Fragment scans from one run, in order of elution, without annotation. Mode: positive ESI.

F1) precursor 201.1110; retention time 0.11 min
"mz","I(rel)"
"183.0879","100"
"129.0793","98"
"111.0885","31"
"168.9918","14"
"147.0257","6"
"173.0524","4"

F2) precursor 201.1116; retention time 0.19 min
"mz","I(rel)"
"183.0835","100"
"129.0778","97"
"111.0865","28"
"169.0318","15"
"147.1072","7"
"173.0778","4"
"101.1192","4"

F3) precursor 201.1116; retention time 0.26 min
"mz","I(rel)"
"183.0830","100"
"129.0994","96"
"111.0913","30"
"169.0010","13"
"147.0994","7"
"173.0905","4"
"101.1263","4"

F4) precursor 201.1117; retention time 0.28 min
"mz","I(rel)"
"183.0873","100"
"129.0540","97"
"111.0865","27"
"169.0209","16"
"147.1464","7"
"173.0267","5"
"101.1058","3"

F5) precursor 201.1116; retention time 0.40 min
"mz","I(rel)"
"129.1027","100"
"183.1029","98"
"111.0965","31"
"169.0284","16"
"147.0728","7"
"173.0168","5"
"101.1223","4"

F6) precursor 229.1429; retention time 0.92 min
"mz","I(rel)"
"211.1308","100"
"147.0899","42"
"129.1035","35"
"193.1140","11"
"111.0963","6"
"141.1204","5"

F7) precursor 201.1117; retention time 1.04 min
"mz","I(rel)"
"129.1009","100"
"183.1028","98"
"111.0928","29"
"169.0018","16"
"147.0938","7"
"173.0423","4"
"155.0499","3"

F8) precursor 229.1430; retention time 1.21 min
"mz","I(rel)"
"211.1586","100"
"147.0882","44"
"129.1017","34"
"193.1211","12"
"111.0996","7"
"141.1091","4"

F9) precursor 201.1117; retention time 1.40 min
"mz","I(rel)"
"129.0479","100"
"183.0732","98"
"111.0515","28"
"169.0011","12"
"147.0619","7"
"101.0992","4"

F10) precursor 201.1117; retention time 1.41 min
"mz","I(rel)"
"183.0776","100"
"129.0665","96"
"111.0851","28"
"168.9828","13"
"147.0581","7"

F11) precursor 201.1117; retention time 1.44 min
"mz","I(rel)"
"183.0959","100"
"129.0627","95"
"111.0758","29"
"168.9949","12"
"147.0542","8"
"155.0017","6"
"101.0888","4"

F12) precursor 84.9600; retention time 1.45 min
"mz","I(rel)"
"57.1211","100"
"67.1494","64"
"71.2299","17"
"56.1039","7"
"59.1451","6"

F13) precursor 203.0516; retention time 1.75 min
"mz","I(rel)"
"143.1211","100"
"185.1090","26"
"81.0523","16"
"83.0110","12"
"159.1606","9"

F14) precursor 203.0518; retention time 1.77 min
"mz","I(rel)"
"143.0082","100"
"185.0542","37"
"129.1362","18"
"82.9567","15"
"81.0326","10"
"121.1411","6"
"158.8578","5"

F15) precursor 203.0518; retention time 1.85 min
"mz","I(rel)"
"143.0767","100"
"185.1100","56"
"175.1703","17"
"113.0104","9"

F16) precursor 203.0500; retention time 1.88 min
"mz","I(rel)"
"143.0403","100"
"113.0929","23"
"172.0805","4"
"160.1180","4"

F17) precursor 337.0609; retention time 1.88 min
"mz","I(rel)"
"203.1178","100"
"247.1045","96"
"204.0234","74"
"217.0911","65"
"279.1454","62"
"175.1009","24"
"233.0982","22"
"291.1269","14"
"221.0706","11"
"293.1683","11"

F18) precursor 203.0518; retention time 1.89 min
"mz","I(rel)"
"143.0900","100"
"185.1820","42"
"113.0909","8"
"166.9975","7"
"175.2066","7"
"115.0371","6"
"159.0787","5"

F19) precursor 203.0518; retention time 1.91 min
"mz","I(rel)"
"172.1000","100"
"158.1530","93"
"116.1336","84"
"143.1119","69"
"184.9835","47"
"115.1427","25"
"130.0924","7"
"188.0281","6"
"113.0150","6"
"132.0500","4"

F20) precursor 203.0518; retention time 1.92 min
"mz","I(rel)"
"172.2045","100"
"158.1885","57"
"116.1440","47"
"133.1044","38"
"185.1087","30"
"115.0792","18"
"143.0724","18"
"113.1542","8"
"70.0749","7"
"175.1013","6"

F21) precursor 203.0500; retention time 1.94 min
"mz","I(rel)"
"172.1179","100"
"158.1780","64"
"133.1309","56"
"116.1421","48"
"143.0096","40"
"185.1367","25"
"159.1611","7"
"175.0734","6"
"126.1541","5"
"186.0888","4"

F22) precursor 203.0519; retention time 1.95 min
"mz","I(rel)"
"172.1509","100"
"185.1502","56"
"143.1431","46"
"158.1077","43"
"133.0494","35"
"115.1524","19"
"159.1581","10"
"186.1583","4"
"72.1064","4"

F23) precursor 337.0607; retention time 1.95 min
"mz","I(rel)"
"203.0729","100"
"247.1102","94"
"204.0360","78"
"279.1558","68"
"217.0984","66"
"175.1076","27"
"233.0883","23"
"291.1122","16"
"221.1170","13"
"293.1483","11"

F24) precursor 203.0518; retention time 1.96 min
"mz","I(rel)"
"172.1130","100"
"185.1158","54"
"133.1391","54"
"143.1021","51"
"100.0493","38"
"175.1129","17"
"126.1483","11"
"160.1137","7"
"102.1255","7"
"173.1692","5"

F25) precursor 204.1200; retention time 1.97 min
"mz","I(rel)"
"85.0185","100"
"145.0464","87"
"60.0821","14"
"144.1322","6"

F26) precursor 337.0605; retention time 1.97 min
"mz","I(rel)"
"203.0771","100"
"247.1270","92"
"204.0285","70"
"217.0594","63"
"279.1026","61"
"175.0873","23"
"233.1164","19"
"291.1029","14"
"221.1298","11"
"293.1436","10"

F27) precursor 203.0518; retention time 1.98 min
"mz","I(rel)"
"143.0051","100"
"172.0722","60"
"185.0219","58"
"158.1604","55"
"133.0836","22"
"88.0774","17"
"100.1015","12"
"113.0602","10"
"175.0959","4"
"186.0072","4"

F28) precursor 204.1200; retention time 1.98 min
"mz","I(rel)"
"85.0355","100"
"145.0470","89"
"60.0722","14"
"144.1142","7"

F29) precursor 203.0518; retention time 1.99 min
"mz","I(rel)"
"143.1438","100"
"158.1440","79"
"172.1216","49"
"185.0169","48"
"133.1688","22"
"175.1284","5"

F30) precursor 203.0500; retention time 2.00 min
"mz","I(rel)"
"142.9962","100"
"172.1946","45"
"158.1428","30"
"185.1208","29"
"133.1324","11"
"186.1771","8"

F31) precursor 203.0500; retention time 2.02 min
"mz","I(rel)"
"143.1737","100"
"185.1661","70"
"113.1335","35"
"116.1572","35"
"100.0842","27"
"158.2025","25"
"186.1677","10"
"115.0294","10"
"157.1981","9"
"150.1384","6"

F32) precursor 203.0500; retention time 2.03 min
"mz","I(rel)"
"185.0941","100"
"143.0557","96"
"172.1632","48"
"158.1620","32"
"144.0687","15"
"173.1770","9"
"171.1276","6"
"188.0632","6"
"81.0249","6"
"121.0374","5"

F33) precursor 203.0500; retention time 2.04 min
"mz","I(rel)"
"143.1015","100"
"172.1240","84"
"158.1129","57"
"185.0807","56"
"116.1291","56"
"115.1402","16"
"145.1528","14"
"186.1228","13"
"157.1863","5"
"160.0097","4"

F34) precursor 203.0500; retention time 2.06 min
"mz","I(rel)"
"143.0989","100"
"185.1959","82"
"172.1352","44"
"88.1078","35"
"158.1988","32"
"113.1349","20"
"133.1302","15"
"115.1373","14"
"100.1197","14"
"125.1138","10"

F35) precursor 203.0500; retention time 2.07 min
"mz","I(rel)"
"143.0522","100"
"185.1692","73"
"172.0220","65"
"133.0924","17"
"158.0202","15"
"83.0843","11"
"115.1575","8"
"175.1706","7"
"113.1457","4"
"126.1138","3"

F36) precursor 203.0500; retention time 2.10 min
"mz","I(rel)"
"185.0483","100"
"143.0690","88"
"172.1361","44"
"159.1290","29"
"133.0773","22"
"158.1383","21"
"116.1155","20"
"113.1516","17"
"175.0739","10"
"70.0671","9"

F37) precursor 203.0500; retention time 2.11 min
"mz","I(rel)"
"143.1538","100"
"185.0804","68"
"158.1915","56"
"159.1210","47"
"100.0377","43"
"115.1435","33"
"133.1313","25"
"104.0695","19"
"186.2265","15"
"160.1351","9"

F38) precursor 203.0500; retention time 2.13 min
"mz","I(rel)"
"172.1661","100"
"143.0927","93"
"185.0638","59"
"158.1784","52"
"174.9890","17"
"186.0534","7"
"126.1379","7"
"157.1893","6"
"141.1536","5"

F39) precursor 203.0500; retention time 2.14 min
"mz","I(rel)"
"142.9976","100"
"185.0868","52"
"172.1574","46"
"158.0514","32"
"133.1265","22"
"175.1501","17"
"159.1110","11"
"126.0572","10"
"117.0433","5"
"186.0771","4"

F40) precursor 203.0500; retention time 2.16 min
"mz","I(rel)"
"185.1442","100"
"172.1162","83"
"116.1285","45"
"133.0907","38"
"158.1059","34"
"100.0193","30"
"167.0403","24"
"175.1194","20"
"188.2167","10"
"125.0799","9"

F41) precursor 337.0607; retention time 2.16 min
"mz","I(rel)"
"203.0956","100"
"247.1281","90"
"204.0068","73"
"279.1375","64"
"217.0875","63"
"175.0824","22"
"233.0813","22"
"221.0740","13"
"291.0977","12"
"293.1744","11"

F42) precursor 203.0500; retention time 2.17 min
"mz","I(rel)"
"143.1229","100"
"185.0354","95"
"116.1420","53"
"175.1385","37"
"158.1531","17"
"125.1362","16"
"146.0201","14"
"160.0997","10"
"176.1427","6"
"174.2258","4"

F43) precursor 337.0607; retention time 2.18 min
"mz","I(rel)"
"203.1005","100"
"247.1179","94"
"204.0358","70"
"217.0783","65"
"279.1371","65"
"175.0856","23"
"233.0888","20"
"293.1246","12"
"221.0933","12"
"291.1351","11"

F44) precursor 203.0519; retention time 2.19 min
"mz","I(rel)"
"172.1389","100"
"143.0819","65"
"185.1170","41"
"157.0970","18"
"100.0672","17"
"161.1887","7"
"132.1767","7"
"159.0270","5"
"130.1477","4"
"144.0636","4"

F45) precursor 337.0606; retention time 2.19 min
"mz","I(rel)"
"203.1425","100"
"247.1483","90"
"204.0714","72"
"217.1136","66"
"279.1678","65"
"175.1058","22"
"233.1063","20"
"221.1180","11"
"293.2017","11"
"291.1611","10"

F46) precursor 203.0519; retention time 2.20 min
"mz","I(rel)"
"142.9919","100"
"185.0921","77"
"157.9629","59"
"133.1691","54"
"172.1523","38"
"126.1312","23"
"88.1088","23"
"115.1092","14"
"175.1638","13"
"145.1716","12"

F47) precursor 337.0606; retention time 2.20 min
"mz","I(rel)"
"203.0918","100"
"247.1216","86"
"204.0345","70"
"217.1001","59"
"279.1391","57"
"175.0963","24"
"233.1210","19"
"293.1740","12"
"221.0845","11"
"291.1518","10"

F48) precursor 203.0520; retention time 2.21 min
"mz","I(rel)"
"143.0265","100"
"158.2048","60"
"185.0698","58"
"116.1150","34"
"172.1652","31"
"175.1322","22"
"126.1424","16"
"70.0717","13"
"160.1655","12"
"124.9781","10"

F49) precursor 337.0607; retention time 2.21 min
"mz","I(rel)"
"203.1030","100"
"247.1276","90"
"204.0233","74"
"217.1059","65"
"279.1492","61"
"175.0859","23"
"233.0878","19"
"293.1427","12"
"221.0811","11"
"291.1312","11"

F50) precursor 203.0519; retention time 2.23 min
"mz","I(rel)"
"185.0789","100"
"143.0740","94"
"172.1503","78"
"158.1421","60"
"175.0749","29"
"133.1558","24"
"113.0273","22"
"159.0574","14"
"131.0994","12"
"116.9460","5"

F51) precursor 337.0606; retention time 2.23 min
"mz","I(rel)"
"203.0816","100"
"247.0900","93"
"204.0099","70"
"217.0786","66"
"279.1097","59"
"175.0526","23"
"233.0880","20"
"293.1172","11"
"221.0644","11"
"291.1072","10"

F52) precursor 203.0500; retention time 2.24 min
"mz","I(rel)"
"143.1389","100"
"116.1256","96"
"172.1216","82"
"185.0608","80"
"158.1330","74"
"115.0869","35"
"109.1040","25"
"160.1440","22"
"167.0856","17"
"175.1745","16"

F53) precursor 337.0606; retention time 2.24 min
"mz","I(rel)"
"203.0698","100"
"247.0995","90"
"203.9889","73"
"217.0609","64"
"279.1029","64"
"175.0495","23"
"233.0602","19"
"293.0824","13"
"221.0724","12"
"291.1010","10"

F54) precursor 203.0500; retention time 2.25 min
"mz","I(rel)"
"143.1015","100"
"185.1503","100"
"172.0876","83"
"160.1212","26"
"158.1744","22"
"159.0781","21"
"175.1998","17"
"157.1542","16"
"115.1427","15"
"186.0424","9"

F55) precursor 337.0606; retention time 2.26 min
"mz","I(rel)"
"203.1012","100"
"247.1464","88"
"204.0516","68"
"217.1148","62"
"279.1559","60"
"233.1369","21"
"175.1039","21"
"293.1669","12"
"221.1053","11"
"291.1602","11"

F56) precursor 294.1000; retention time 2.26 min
"mz","I(rel)"
"160.0845","100"
"161.0603","85"
"132.0715","19"
"248.1268","13"
"133.0919","12"
"247.1483","5"

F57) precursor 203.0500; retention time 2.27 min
"mz","I(rel)"
"172.0638","100"
"185.1782","84"
"143.1050","63"
"158.1608","62"
"157.1081","35"
"160.1418","18"
"175.1791","17"
"186.1784","17"
"161.1362","15"
"72.0647","12"

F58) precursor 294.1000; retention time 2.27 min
"mz","I(rel)"
"160.0505","100"
"161.0305","60"
"132.0636","19"
"248.1255","9"
"133.0538","8"
"247.1256","7"

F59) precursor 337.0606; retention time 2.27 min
"mz","I(rel)"
"203.0959","100"
"247.1109","89"
"204.0079","71"
"217.0614","67"
"279.1097","63"
"175.0505","21"
"233.0669","19"
"221.0518","11"
"291.0786","11"
"293.1364","10"

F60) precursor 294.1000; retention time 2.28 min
"mz","I(rel)"
"160.1129","100"
"161.0784","64"
"132.1201","18"
"248.1318","11"
"133.1192","9"
"247.1598","8"

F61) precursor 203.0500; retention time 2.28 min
"mz","I(rel)"
"185.1313","100"
"172.1704","71"
"143.1440","68"
"100.1289","56"
"160.0879","35"
"175.1217","34"
"115.1028","28"
"126.1704","28"
"114.1361","26"
"158.1690","26"

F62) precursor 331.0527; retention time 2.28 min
"mz","I(rel)"
"287.0870","100"
"269.1830","26"
"225.1812","10"
"313.2958","6"
"285.2360","5"
"273.1952","5"
"197.9407","4"

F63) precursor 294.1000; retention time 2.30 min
"mz","I(rel)"
"160.1129","100"
"161.0794","50"
"132.0921","16"
"248.1540","8"
"247.1494","7"
"133.0975","6"

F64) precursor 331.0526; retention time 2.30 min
"mz","I(rel)"
"287.1332","100"
"269.0598","30"
"225.0372","12"
"273.1176","11"
"198.0687","7"
"286.2911","6"
"313.2459","5"
"271.1478","4"
"251.1189","3"
"169.0381","3"

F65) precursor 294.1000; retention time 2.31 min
"mz","I(rel)"
"160.0601","100"
"161.0563","55"
"132.0760","19"
"247.1312","8"
"248.1014","8"
"133.1161","7"

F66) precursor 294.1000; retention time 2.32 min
"mz","I(rel)"
"160.0939","100"
"161.0449","75"
"132.0746","19"
"248.1098","12"
"133.0748","10"
"247.0999","6"

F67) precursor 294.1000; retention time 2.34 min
"mz","I(rel)"
"160.0518","100"
"161.0541","60"
"132.0707","18"
"248.1334","10"
"133.0872","8"
"247.1480","6"

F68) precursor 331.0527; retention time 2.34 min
"mz","I(rel)"
"287.1129","100"
"269.1241","27"
"225.0789","14"
"313.3525","4"
"251.1260","4"
"197.9537","3"
"273.2277","3"
"255.1920","3"

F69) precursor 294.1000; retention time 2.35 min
"mz","I(rel)"
"160.0801","100"
"161.0791","60"
"132.1036","17"
"248.1603","8"
"133.1021","8"
"247.1403","7"

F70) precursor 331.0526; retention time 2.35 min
"mz","I(rel)"
"287.1158","100"
"269.1621","25"
"225.1834","11"
"273.1600","6"
"271.2427","5"
"253.1610","4"
"313.2810","3"
"198.0349","3"

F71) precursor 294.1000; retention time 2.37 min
"mz","I(rel)"
"160.1335","100"
"161.0974","76"
"132.1274","17"
"248.1965","12"
"133.1406","10"
"247.1855","5"

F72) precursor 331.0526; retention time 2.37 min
"mz","I(rel)"
"287.0631","100"
"269.1093","26"
"225.1608","11"
"273.1249","4"
"253.0299","3"
"287.8184","3"

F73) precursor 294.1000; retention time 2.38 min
"mz","I(rel)"
"160.0635","100"
"161.0514","64"
"132.0811","16"
"248.1335","9"
"133.0977","9"
"247.1463","6"

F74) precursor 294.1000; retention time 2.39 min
"mz","I(rel)"
"160.0691","100"
"161.0595","82"
"132.1023","17"
"248.1249","13"
"133.0826","10"
"247.1255","6"

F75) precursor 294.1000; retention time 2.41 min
"mz","I(rel)"
"160.1036","100"
"161.0784","71"
"132.0923","17"
"248.1517","11"
"133.0998","8"
"247.1541","7"

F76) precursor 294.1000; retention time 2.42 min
"mz","I(rel)"
"160.0981","100"
"161.0454","58"
"132.0916","17"
"248.1043","10"
"133.1021","9"
"247.1027","8"

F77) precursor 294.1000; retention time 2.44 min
"mz","I(rel)"
"160.0555","100"
"161.0452","63"
"132.1008","17"
"248.1310","9"
"133.0760","8"
"247.1597","8"

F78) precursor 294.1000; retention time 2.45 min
"mz","I(rel)"
"160.0795","100"
"161.0498","63"
"132.0859","18"
"248.1442","11"
"133.0835","10"
"247.0731","7"

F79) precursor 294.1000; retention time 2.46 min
"mz","I(rel)"
"160.0734","100"
"161.0549","79"
"132.1012","18"
"248.1448","12"
"133.1216","10"
"247.1729","7"

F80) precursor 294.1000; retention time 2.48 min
"mz","I(rel)"
"160.0975","100"
"161.0825","71"
"132.1124","18"
"248.1794","11"
"133.1322","9"
"247.1683","7"

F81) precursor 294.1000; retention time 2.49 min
"mz","I(rel)"
"160.0738","100"
"161.0345","72"
"132.0644","18"
"248.1281","11"
"133.0802","9"
"247.1137","7"

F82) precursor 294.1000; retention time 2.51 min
"mz","I(rel)"
"160.0878","100"
"161.0578","78"
"132.0983","18"
"248.1595","11"
"133.0927","10"
"247.1456","6"

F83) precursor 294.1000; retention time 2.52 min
"mz","I(rel)"
"160.0632","100"
"161.0384","59"
"132.1072","17"
"248.1396","8"
"247.1646","7"
"133.1186","7"

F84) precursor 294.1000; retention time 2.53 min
"mz","I(rel)"
"160.0591","100"
"161.0443","65"
"132.0782","17"
"248.1036","10"
"133.0567","9"
"247.1257","6"

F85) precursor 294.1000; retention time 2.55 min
"mz","I(rel)"
"160.0896","100"
"161.0807","88"
"132.1204","18"
"248.1387","14"
"133.1086","11"
"247.1659","6"

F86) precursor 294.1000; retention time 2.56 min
"mz","I(rel)"
"160.1068","100"
"161.0769","61"
"132.1062","19"
"248.1600","11"
"247.1354","9"
"133.1013","7"

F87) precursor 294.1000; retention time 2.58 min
"mz","I(rel)"
"160.0571","100"
"161.0891","64"
"132.1128","17"
"248.1487","10"
"133.1146","7"
"247.1806","7"

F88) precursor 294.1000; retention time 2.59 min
"mz","I(rel)"
"160.1224","100"
"161.1057","65"
"132.1075","19"
"248.1587","10"
"133.1310","8"
"247.1665","7"

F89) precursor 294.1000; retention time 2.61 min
"mz","I(rel)"
"160.0703","100"
"161.0433","75"
"132.0979","18"
"248.1469","12"
"133.0905","9"
"247.1440","6"

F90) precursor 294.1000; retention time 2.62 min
"mz","I(rel)"
"160.0569","100"
"161.0650","50"
"132.0995","17"
"248.1404","8"
"247.1265","7"
"133.0805","6"

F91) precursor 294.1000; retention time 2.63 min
"mz","I(rel)"
"160.0631","100"
"161.0497","83"
"132.0869","18"
"248.1078","13"
"133.0960","12"
"247.1489","5"

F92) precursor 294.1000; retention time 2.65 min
"mz","I(rel)"
"160.0678","100"
"161.0470","78"
"132.0925","18"
"248.1145","11"
"133.0896","9"
"247.1646","6"

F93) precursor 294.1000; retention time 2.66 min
"mz","I(rel)"
"160.1288","100"
"161.1118","91"
"132.1180","19"
"248.1581","13"
"133.1313","12"
"247.1793","5"

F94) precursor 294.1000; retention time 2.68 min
"mz","I(rel)"
"160.0959","100"
"161.0747","75"
"132.0674","17"
"248.1587","12"
"133.1019","9"
"247.1491","7"

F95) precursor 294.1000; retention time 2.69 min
"mz","I(rel)"
"160.1080","100"
"161.0764","43"
"132.1296","17"
"247.1676","9"
"248.2094","6"
"133.1266","5"

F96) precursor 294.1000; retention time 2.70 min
"mz","I(rel)"
"160.0973","100"
"161.0746","55"
"132.1092","18"
"248.1389","9"
"247.1562","8"
"133.1484","7"

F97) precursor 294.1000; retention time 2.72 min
"mz","I(rel)"
"160.0849","100"
"161.0745","63"
"132.1212","17"
"248.1460","9"
"133.0920","7"
"247.1157","7"

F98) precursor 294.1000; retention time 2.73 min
"mz","I(rel)"
"160.0750","100"
"161.0429","61"
"132.0962","18"
"248.1509","9"
"133.1060","8"
"247.1426","6"

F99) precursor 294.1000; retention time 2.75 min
"mz","I(rel)"
"160.0723","100"
"161.0434","77"
"132.0683","17"
"248.1394","12"
"133.0928","10"
"247.1325","6"

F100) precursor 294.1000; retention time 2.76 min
"mz","I(rel)"
"160.0877","100"
"161.0835","55"
"132.1159","19"
"248.1594","8"
"247.1460","7"
"133.1288","6"

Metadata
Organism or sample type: Homo sapiens
Acquired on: LTQ Orbitrap Velos (Thermo Scientific)
Material: maternal plasma
Project: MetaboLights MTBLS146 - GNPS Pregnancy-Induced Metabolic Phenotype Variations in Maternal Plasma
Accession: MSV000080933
